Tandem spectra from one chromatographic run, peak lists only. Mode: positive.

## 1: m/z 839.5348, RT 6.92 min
(227.2004, 8)  (228.2041, 5)  (839.5349, 1000)

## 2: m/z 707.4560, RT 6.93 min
(227.2003, 6)  (707.4573, 1000)

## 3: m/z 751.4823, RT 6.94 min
(227.2007, 6)  (751.4832, 1000)

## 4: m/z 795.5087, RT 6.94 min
(227.2005, 6)  (795.5087, 1000)

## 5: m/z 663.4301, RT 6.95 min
(463.2517, 7)  (663.4306, 1000)

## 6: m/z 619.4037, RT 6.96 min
(419.2262, 9)  (619.4045, 1000)

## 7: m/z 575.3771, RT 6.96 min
(375.1994, 12)  (575.3782, 1000)

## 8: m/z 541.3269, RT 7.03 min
(200.9503, 40)  (227.2004, 100)  (393.2181, 20)  (437.2333, 24)  (443.2934, 21)  (481.2672, 30)  (525.2825, 27)  (531.3578, 24)  (539.3141, 39)  (541.3242, 1000)

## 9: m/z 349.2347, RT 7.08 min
(230.1347, 40)  (349.2339, 1000)

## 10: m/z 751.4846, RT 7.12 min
(133.0851, 25)  (216.9235, 42)  (226.9492, 51)  (307.2647, 62)  (349.2362, 25)  (721.4451, 21)  (732.1713, 21)  (749.4532, 58)  (749.9034, 21)  (751.4838, 1000)

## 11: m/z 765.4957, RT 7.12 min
(226.9548, 25)  (307.2626, 45)  (762.7770, 15)  (763.4653, 25)  (763.9564, 10)  (765.4976, 1000)

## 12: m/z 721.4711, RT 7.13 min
(128.9539, 6)  (200.9525, 6)  (307.2619, 29)  (308.2623, 7)  (349.2325, 6)  (718.4660, 6)  (719.0839, 7)  (719.4410, 8)  (721.4703, 1000)

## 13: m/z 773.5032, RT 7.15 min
(89.0597, 47)  (133.0851, 51)  (158.9633, 40)  (226.9512, 72)  (227.1997, 24)  (307.2611, 55)  (707.4520, 23)  (708.4625, 34)  (724.7571, 23)  (753.4413, 24)  (771.4600, 91)  (771.7897, 26)  (771.9588, 68)  (773.5016, 1000)

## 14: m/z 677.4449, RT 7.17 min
(121.1027, 9)  (200.9529, 33)  (226.9504, 22)  (307.2625, 21)  (675.3995, 39)  (675.4626, 39)  (677.4440, 1000)

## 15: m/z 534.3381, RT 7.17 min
(124.0804, 22)  (133.0886, 21)  (158.9631, 21)  (227.2011, 21)  (287.0667, 22)  (303.2282, 55)  (531.3506, 504)  (531.8208, 31)  (532.3517, 286)  (534.3380, 1000)

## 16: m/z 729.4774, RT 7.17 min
(158.9630, 37)  (177.1115, 34)  (200.9509, 41)  (227.2001, 81)  (262.9262, 36)  (307.2624, 46)  (663.4398, 45)  (708.7398, 39)  (709.0842, 83)  (709.4178, 33)  (726.7593, 40)  (727.4370, 133)  (727.9343, 58)  (729.4752, 1000)

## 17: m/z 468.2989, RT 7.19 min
(80.0557, 12)  (89.0597, 26)  (131.0858, 13)  (227.2063, 18)  (468.2986, 1000)

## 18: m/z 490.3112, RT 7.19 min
(89.0595, 29)  (123.1154, 24)  (133.1027, 23)  (216.9258, 24)  (265.0791, 112)  (303.2363, 48)  (333.1848, 27)  (487.3185, 200)  (488.3284, 59)  (490.3101, 1000)

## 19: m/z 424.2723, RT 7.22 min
(128.9510, 53)  (324.3274, 305)  (424.2717, 1000)

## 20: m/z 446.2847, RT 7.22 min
(128.9524, 63)  (443.3338, 240)  (444.2952, 60)  (444.3395, 190)  (446.2842, 1000)

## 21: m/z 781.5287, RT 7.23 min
(303.2312, 6)  (738.1019, 6)  (739.0966, 6)  (778.4581, 5)  (781.5287, 1000)

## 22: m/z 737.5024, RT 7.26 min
(89.0619, 6)  (133.0857, 10)  (200.9502, 8)  (216.9236, 6)  (226.9491, 6)  (303.2327, 27)  (694.0753, 22)  (694.4074, 19)  (694.7449, 12)  (712.4115, 6)  (734.4371, 11)  (735.4354, 7)  (735.9180, 7)  (737.5037, 1000)

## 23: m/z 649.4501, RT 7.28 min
(227.1992, 5)  (303.2290, 13)  (613.3778, 5)  (646.3699, 5)  (647.8858, 7)  (649.4501, 1000)

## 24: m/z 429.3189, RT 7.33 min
(90.9765, 10)  (128.9527, 6)  (158.9628, 18)  (311.2952, 107)  (312.3004, 23)  (429.3184, 1000)

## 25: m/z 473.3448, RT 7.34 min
(128.9540, 24)  (142.9388, 25)  (471.2370, 146)  (473.3451, 1000)

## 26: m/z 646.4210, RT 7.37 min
(200.9505, 155)  (343.2274, 113)  (621.3674, 114)  (625.6967, 133)  (630.6136, 129)  (643.4099, 214)  (643.8804, 119)  (644.0115, 300)  (644.4049, 316)  (646.4203, 1000)

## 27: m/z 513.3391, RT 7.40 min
(128.9558, 57)  (286.0884, 49)  (287.0643, 146)  (511.1439, 49)  (513.3399, 1000)

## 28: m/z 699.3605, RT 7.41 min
(133.0859, 5)  (147.0468, 7)  (158.9633, 5)  (226.9474, 8)  (227.2013, 8)  (283.2653, 7)  (307.2637, 8)  (654.7170, 7)  (655.0518, 5)  (655.3888, 8)  (655.7365, 5)  (679.3936, 8)  (697.4472, 9)  (699.3593, 1000)

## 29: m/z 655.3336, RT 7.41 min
(147.0477, 6)  (227.2000, 8)  (611.0229, 6)  (651.9143, 6)  (652.4040, 12)  (653.4026, 9)  (655.3333, 1000)

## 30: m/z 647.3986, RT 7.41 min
(133.0832, 9)  (147.0467, 32)  (191.0718, 11)  (200.9496, 8)  (307.2631, 16)  (625.3663, 39)  (625.7059, 29)  (626.0321, 16)  (626.3745, 8)  (643.8924, 9)  (644.4117, 19)  (645.0106, 9)  (645.4175, 148)  (647.3978, 1000)

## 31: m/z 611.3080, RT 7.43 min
(89.0596, 6)  (133.0852, 5)  (200.9520, 12)  (227.2012, 6)  (307.2635, 6)  (607.8863, 6)  (609.3392, 15)  (611.3077, 1000)

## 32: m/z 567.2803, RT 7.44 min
(226.9504, 8)  (227.2001, 17)  (567.2817, 1000)

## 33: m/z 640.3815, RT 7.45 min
(200.9513, 22)  (227.2001, 25)  (307.2611, 37)  (525.2826, 21)  (596.0193, 63)  (596.3531, 53)  (596.6870, 51)  (597.0159, 29)  (607.3906, 21)  (607.8848, 22)  (625.3696, 19)  (637.3796, 25)  (637.8854, 19)  (640.3801, 1000)

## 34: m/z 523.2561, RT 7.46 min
(227.1980, 16)  (523.2549, 1000)

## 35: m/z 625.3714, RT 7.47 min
(393.9699, 33)  (477.9902, 51)  (540.0080, 127)  (558.0154, 43)  (622.0288, 1000)  (623.0317, 272)  (625.3701, 165)

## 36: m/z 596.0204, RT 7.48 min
(89.0587, 15)  (95.0850, 17)  (133.0884, 22)  (200.9502, 18)  (227.2057, 15)  (307.2657, 71)  (551.9969, 35)  (552.3225, 17)  (558.8364, 16)  (563.3582, 38)  (563.8670, 27)  (564.3626, 15)  (592.8542, 37)  (596.0204, 1000)

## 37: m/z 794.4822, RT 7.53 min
(89.0596, 11)  (109.1024, 5)  (133.0851, 18)  (177.1114, 10)  (226.9556, 6)  (307.2625, 60)  (308.2682, 11)  (728.4434, 62)  (728.9437, 44)  (729.4438, 22)  (791.4568, 10)  (791.5104, 8)  (792.4711, 5)  (794.4800, 1000)

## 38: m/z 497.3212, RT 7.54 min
(89.0617, 10)  (90.9779, 12)  (103.0752, 9)  (147.1013, 7)  (158.9682, 6)  (333.1917, 6)  (497.3202, 1000)

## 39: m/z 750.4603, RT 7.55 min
(89.0602, 13)  (133.0868, 19)  (216.9253, 7)  (226.9536, 7)  (307.2648, 56)  (308.2676, 13)  (309.2790, 8)  (684.4154, 18)  (684.9210, 19)  (685.4249, 9)  (747.4312, 7)  (750.4576, 1000)

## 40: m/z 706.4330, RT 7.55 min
(89.0591, 10)  (133.0880, 13)  (177.1126, 17)  (226.9509, 16)  (307.2628, 66)  (308.2683, 8)  (309.2770, 11)  (640.3906, 19)  (640.8964, 10)  (670.4077, 8)  (670.9054, 5)  (703.4706, 6)  (706.4314, 1000)

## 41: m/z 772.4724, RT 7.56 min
(89.0598, 23)  (133.0868, 38)  (200.9543, 16)  (226.9510, 23)  (255.2333, 155)  (256.2373, 32)  (307.2652, 53)  (308.2718, 13)  (706.4382, 98)  (706.9382, 68)  (707.4407, 26)  (768.7905, 19)  (769.4596, 14)  (772.4719, 1000)

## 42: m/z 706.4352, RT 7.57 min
(133.0881, 12)  (226.9512, 14)  (307.2652, 44)  (308.2690, 9)  (507.2772, 10)  (640.3882, 19)  (640.8948, 14)  (661.7333, 6)  (670.4069, 14)  (670.9160, 10)  (680.4215, 7)  (703.4263, 11)  (703.4552, 11)  (706.4335, 1000)

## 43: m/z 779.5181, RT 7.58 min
(89.0605, 11)  (133.0878, 12)  (158.9677, 9)  (305.2514, 12)  (307.2676, 14)  (507.2759, 26)  (508.2866, 19)  (750.4570, 44)  (750.9669, 20)  (751.4532, 10)  (753.7758, 8)  (776.5325, 9)  (777.4803, 10)  (779.5182, 1000)

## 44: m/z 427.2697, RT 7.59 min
(158.9639, 63)  (427.2703, 1000)

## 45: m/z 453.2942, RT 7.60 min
(89.0606, 11)  (103.0776, 13)  (128.9524, 7)  (147.1013, 10)  (333.1843, 9)  (377.2157, 6)  (453.2940, 1000)

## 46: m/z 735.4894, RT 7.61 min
(89.0594, 19)  (133.0851, 26)  (200.9536, 44)  (226.9544, 26)  (305.2490, 55)  (307.2644, 59)  (706.4307, 49)  (706.9304, 53)  (707.4379, 34)  (709.7313, 20)  (733.4633, 45)  (733.9197, 28)  (733.9557, 32)  (735.4880, 1000)

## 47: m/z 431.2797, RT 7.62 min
(90.9761, 48)  (158.9627, 21)  (226.9513, 21)  (312.3002, 14)  (373.2342, 18)  (429.2702, 18)  (431.2794, 1000)

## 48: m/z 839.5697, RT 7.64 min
(158.9635, 8)  (226.9505, 15)  (283.2663, 7)  (362.9264, 7)  (430.9280, 8)  (772.4695, 31)  (772.9742, 34)  (773.4703, 9)  (773.9631, 7)  (804.4897, 10)  (804.9904, 10)  (836.5304, 17)  (837.5112, 14)  (839.5701, 1000)

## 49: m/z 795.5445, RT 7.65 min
(728.4415, 6)  (795.5445, 1000)

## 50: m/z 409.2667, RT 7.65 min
(409.2658, 1000)

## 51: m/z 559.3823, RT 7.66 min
(158.9646, 10)  (216.9208, 5)  (331.1718, 8)  (556.3895, 107)  (557.3937, 29)  (559.3822, 1000)

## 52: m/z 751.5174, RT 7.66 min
(750.4543, 10)  (750.9567, 9)  (751.5178, 1000)

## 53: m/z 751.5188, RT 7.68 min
(750.4581, 6)  (751.5186, 1000)

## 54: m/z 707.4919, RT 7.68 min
(706.4298, 12)  (706.9323, 8)  (707.4922, 1000)

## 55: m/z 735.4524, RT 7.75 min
(109.1049, 25)  (128.9510, 30)  (133.0842, 29)  (158.9635, 40)  (200.9530, 45)  (283.2630, 125)  (305.2478, 81)  (307.2621, 37)  (664.4769, 37)  (669.4089, 38)  (672.4094, 47)  (733.4489, 80)  (733.9378, 49)  (735.4507, 1000)

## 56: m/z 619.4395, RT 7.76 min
(393.9703, 6)  (455.9886, 6)  (475.9925, 6)  (477.9882, 9)  (540.0070, 25)  (558.0171, 7)  (619.4395, 1000)

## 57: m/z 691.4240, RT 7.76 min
(133.0852, 8)  (216.9225, 11)  (218.9209, 5)  (226.9533, 15)  (283.2615, 12)  (305.2474, 9)  (307.2650, 27)  (308.2694, 7)  (620.4436, 23)  (621.4477, 6)  (626.0394, 6)  (627.3821, 6)  (689.4232, 17)  (691.4238, 1000)

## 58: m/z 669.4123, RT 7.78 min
(89.0616, 8)  (200.9508, 13)  (283.2635, 6)  (307.2626, 11)  (308.2703, 7)  (626.0425, 6)  (626.3790, 7)  (667.4244, 12)  (669.4108, 1000)

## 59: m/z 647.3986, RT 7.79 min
(283.2625, 5)  (307.2627, 20)  (393.2973, 7)  (582.0237, 6)  (626.0441, 5)  (645.3986, 6)  (647.3973, 1000)

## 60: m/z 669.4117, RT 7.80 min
(133.0869, 17)  (177.1179, 18)  (200.9511, 49)  (307.2597, 20)  (413.2747, 17)  (603.3707, 344)  (603.8727, 196)  (604.3755, 50)  (604.8785, 40)  (666.4102, 28)  (666.4664, 18)  (667.3990, 30)  (667.9083, 26)  (669.4094, 1000)

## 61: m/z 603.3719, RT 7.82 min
(133.0864, 5)  (307.2640, 17)  (603.3712, 1000)

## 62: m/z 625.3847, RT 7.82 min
(477.9889, 45)  (540.0057, 121)  (558.0158, 39)  (622.0290, 1000)  (623.0319, 246)  (625.3848, 349)

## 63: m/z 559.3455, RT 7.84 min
(307.2624, 18)  (559.3451, 1000)

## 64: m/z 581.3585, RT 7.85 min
(133.0855, 6)  (307.2614, 12)  (581.3586, 1000)

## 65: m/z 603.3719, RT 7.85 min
(128.9526, 29)  (262.9140, 14)  (307.2624, 22)  (537.3319, 430)  (537.8322, 211)  (538.3389, 52)  (538.3831, 14)  (559.3505, 27)  (600.3667, 14)  (601.3674, 29)  (601.8403, 19)  (603.3716, 1000)

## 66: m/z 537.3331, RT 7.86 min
(133.0871, 5)  (307.2625, 19)  (308.2662, 7)  (537.3319, 1000)

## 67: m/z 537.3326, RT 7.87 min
(307.2637, 18)  (537.3324, 1000)

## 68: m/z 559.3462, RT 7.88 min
(90.9777, 14)  (158.9637, 10)  (166.0886, 8)  (216.9202, 12)  (226.9543, 11)  (307.2581, 16)  (493.3043, 54)  (493.8103, 31)  (494.3123, 8)  (557.3411, 13)  (557.3968, 8)  (559.3460, 1000)

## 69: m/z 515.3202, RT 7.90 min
(123.1175, 6)  (307.2628, 13)  (308.2715, 7)  (515.3199, 1000)

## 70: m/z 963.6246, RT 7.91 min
(307.2625, 6)  (963.6246, 1000)

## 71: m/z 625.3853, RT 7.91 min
(477.9902, 42)  (540.0070, 124)  (558.0168, 38)  (622.0295, 1000)  (623.0328, 267)  (625.3855, 353)

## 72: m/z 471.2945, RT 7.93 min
(200.9530, 25)  (471.2929, 1000)

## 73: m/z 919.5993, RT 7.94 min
(308.2672, 6)  (917.5830, 6)  (919.5994, 1000)

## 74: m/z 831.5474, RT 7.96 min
(831.5478, 1000)

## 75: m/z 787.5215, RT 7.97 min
(787.5219, 1000)

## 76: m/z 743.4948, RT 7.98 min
(743.4952, 1000)

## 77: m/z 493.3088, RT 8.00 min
(81.0693, 6)  (307.2654, 20)  (493.3082, 1000)

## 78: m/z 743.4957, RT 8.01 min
(200.9523, 5)  (743.4952, 1000)

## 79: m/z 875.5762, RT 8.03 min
(875.5763, 1000)

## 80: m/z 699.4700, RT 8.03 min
(226.9536, 7)  (419.2282, 5)  (699.4697, 1000)

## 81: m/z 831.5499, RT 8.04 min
(831.5496, 1000)

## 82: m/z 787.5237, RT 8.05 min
(787.5237, 1000)

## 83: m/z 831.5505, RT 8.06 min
(831.5502, 1000)

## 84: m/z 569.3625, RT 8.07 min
(567.3914, 1000)  (569.3632, 555)

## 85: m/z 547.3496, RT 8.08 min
(283.2649, 36)  (284.2690, 14)  (307.2672, 6)  (545.4059, 7)  (547.3492, 1000)

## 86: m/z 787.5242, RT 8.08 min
(787.5237, 1000)

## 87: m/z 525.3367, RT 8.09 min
(283.2650, 57)  (523.3648, 333)  (525.3362, 1000)

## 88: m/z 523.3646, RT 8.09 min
(89.0613, 14)  (133.0892, 7)  (137.1328, 7)  (243.1215, 15)  (283.2647, 212)  (284.2661, 28)  (285.2734, 9)  (315.1757, 7)  (333.1906, 14)  (523.3649, 1000)

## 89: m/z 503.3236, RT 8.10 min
(283.2660, 67)  (284.2681, 12)  (503.3226, 1000)

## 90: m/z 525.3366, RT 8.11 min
(128.9551, 8)  (283.2651, 51)  (284.2692, 13)  (522.3244, 7)  (522.8197, 8)  (523.3639, 195)  (523.6086, 9)  (525.3365, 1000)

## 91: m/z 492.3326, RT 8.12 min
(133.0867, 41)  (265.0872, 33)  (283.2660, 1000)  (284.2709, 139)  (333.1915, 37)

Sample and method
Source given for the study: Marine Sediment
Instrument: impact
Method: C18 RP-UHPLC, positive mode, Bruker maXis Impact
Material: marine reef sediment
Extract: 50% methanol
Title: SEED Sediment Samples Dec 2018
